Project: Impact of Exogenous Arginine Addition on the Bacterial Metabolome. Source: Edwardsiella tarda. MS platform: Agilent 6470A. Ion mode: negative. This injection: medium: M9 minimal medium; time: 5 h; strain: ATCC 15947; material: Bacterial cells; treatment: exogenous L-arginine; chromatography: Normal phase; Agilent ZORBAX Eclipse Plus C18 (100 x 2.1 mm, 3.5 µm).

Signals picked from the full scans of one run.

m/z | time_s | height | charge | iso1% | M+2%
460.797 | 69 | 7.6e5 | - | - | -
161.947 | 69 | 7.3e5 | - | - | -
136.931 | 69 | 6.6e5 | - | - | -
263.888 | 69 | 6.2e5 | - | - | -
148.948 | 69 | 5.6e5 | - | - | -
278.907 | 69 | 5.2e5 | - | - | -
132.980 | 69 | 5.0e5 | - | - | -
321.903 | 69 | 5.0e5 | - | - | -
393.846 | 69 | 4.6e5 | - | - | -
391.808 | 69 | 8.8e5 | - | - | -
411.812 | 69 | 7.5e5 | - | - | -
478.816 | 69 | 7.3e5 | - | - | -
363.889 | 69 | 6.2e5 | - | - | -
218.982 | 69 | 4.7e5 | - | - | -
170.832 | 69 | 4.6e5 | - | - | -
454.817 | 69 | 4.5e5 | - | - | -
190.933 | 69 | 4.4e5 | - | - | -
174.996 | 70 | 1.2e6 | - | - | -
486.787 | 70 | 6.7e5 | - | - | -
341.866 | 70 | 5.6e5 | - | - | -
355.854 | 70 | 5.3e5 | - | - | -
326.879 | 70 | 5.0e5 | - | - | -
363.813 | 70 | 4.4e5 | - | - | -
390.874 | 71 | 8.9e5 | - | - | -
118.925 | 72 | 1.3e6 | - | - | -
433.871 | 72 | 7.5e5 | - | - | -
505.801 | 72 | 7.4e5 | - | - | -
359.871 | 72 | 1.6e6 | - | - | -
232.914 | 72 | 7.1e5 | - | - | -
268.868 | 72 | 5.4e5 | - | - | -
377.843 | 73 | 8.9e5 | 1 | 40 | 37
427.857 | 73 | 8.4e5 | - | - | -
456.861 | 73 | 6.6e5 | - | - | -
326.903 | 73 | 3.0e6 | - | - | -
248.960 | 73 | 2.8e6 | - | - | -
310.931 | 73 | 2.8e6 | - | - | -
375.843 | 73 | 2.2e6 | - | - | -
260.916 | 73 | 2.1e6 | - | - | -
328.903 | 73 | 1.5e6 | - | - | -
443.830 | 73 | 1.3e6 | - | - | -
